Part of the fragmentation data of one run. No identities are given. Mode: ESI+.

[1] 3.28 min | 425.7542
strong, >20%: m/z 417.7404, 417.2381, 406.2505, 277.0993, 254.1430, 232.1245, 210.1183, 188.1032, 177.1110, 166.0897, 133.0850, 89.0600
medium, 5-20%: m/z 406.7416, 283.1756, 251.0795, 221.1363, 219.1279, 144.0749

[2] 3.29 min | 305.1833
strong, >20%: m/z 305.1858, 245.1641, 180.1012, 166.0860, 138.0892
medium, 5-20%: m/z 181.1040, 168.1058, 167.0877, 120.0761
weak, <5%: m/z 217.1774, 209.0704, 150.0896, 124.0762, 121.0853, 113.0548, 108.0812, 95.0830

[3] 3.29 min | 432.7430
strong, >20%: m/z 430.2435, 425.2369, 424.2329, 391.2084, 351.2078, 349.1880, 347.1378, 286.9898, 283.1363, 244.0020, 232.1312, 217.1018, 177.1065, 166.0860, 133.0879, 103.0379, 89.0606, 84.0478

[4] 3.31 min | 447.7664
strong, >20%: m/z 439.7560, 439.2643, 276.1560, 265.1663, 254.1414, 243.1590, 232.1320, 210.1185, 188.1028, 177.1123, 166.0900, 144.0774, 133.0819, 131.0689, 89.0597
medium, 5-20%: m/z 445.7745, 434.0753, 205.0925

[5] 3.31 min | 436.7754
strong, >20%: m/z 435.2203, 177.1104, 166.0881, 133.0856, 89.0593
medium, 5-20%: m/z 428.2629, 397.2382, 361.1414, 349.1787, 243.1533, 232.1265, 221.1358, 210.1177, 188.1010, 175.0932, 164.1016, 144.0723, 124.0800

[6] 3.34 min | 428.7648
strong, >20%: m/z 221.1386, 133.0849, 89.0583
medium, 5-20%: m/z 426.1079, 305.1786, 283.1756, 199.1224, 177.1120, 164.0975, 155.0957, 155.0774, 146.0935, 144.0839, 131.0559, 102.0676, 90.0642, 80.0543, 78.0619

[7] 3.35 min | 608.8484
strong, >20%: m/z 600.8365, 600.3317, 133.0855, 89.0590
medium, 5-20%: m/z 598.3671, 597.8483, 578.3238, 437.2435, 429.2121, 393.2076, 349.1764, 344.1747, 294.1656, 287.1472, 283.1782, 261.1360, 180.1008, 177.1152

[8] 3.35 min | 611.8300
strong, >20%: m/z 611.8314, 609.3280, 608.8307, 608.3221, 600.8323, 600.3265
medium, 5-20%: m/z 601.3378, 437.2375, 393.2120, 349.1764, 261.1284, 195.1263, 184.0732, 177.1102, 155.0655, 137.0647, 133.0842, 89.0579

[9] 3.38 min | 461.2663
strong, >20%: m/z 254.1422, 221.1395, 188.0998, 177.1090, 144.0770, 133.0837, 89.0604
medium, 5-20%: m/z 453.2237, 450.2668, 277.1657, 277.1361, 210.1133, 199.1227, 175.0968, 146.0938, 131.0720, 90.0630, 80.0537

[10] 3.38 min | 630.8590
strong, >20%: m/z 623.3561, 622.8541, 622.3486, 619.8724, 177.1146, 133.0868, 89.0593
medium, 5-20%: m/z 620.3714, 611.3867, 506.2107, 437.2334, 415.2363, 349.1836, 305.1493, 287.1495, 233.0692, 195.0915, 95.0484

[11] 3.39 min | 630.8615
strong, >20%: m/z 622.8522, 622.3480, 349.1718, 177.1139, 133.0868, 89.0605, 87.0429
medium, 5-20%: m/z 620.8671, 619.8774, 613.3497, 611.3591, 525.2964, 503.2823, 437.2338, 393.2107, 343.1643, 331.1743, 251.0791

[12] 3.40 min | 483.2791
strong, >20%: m/z 232.1298, 221.1375, 188.1010, 177.1102, 166.0892, 144.0775, 133.0849, 89.0593
medium, 5-20%: m/z 483.2799, 481.2980, 265.1686, 254.1438, 210.1150, 199.1255, 155.0985, 134.0928, 131.0674, 87.0452

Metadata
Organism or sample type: Homo sapiens
Acquired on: maXis impact HD
Study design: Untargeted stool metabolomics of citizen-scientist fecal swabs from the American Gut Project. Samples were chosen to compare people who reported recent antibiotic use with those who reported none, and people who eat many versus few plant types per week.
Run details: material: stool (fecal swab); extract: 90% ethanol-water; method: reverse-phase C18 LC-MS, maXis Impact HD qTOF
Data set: American Gut Phase 1 - Metabolomics
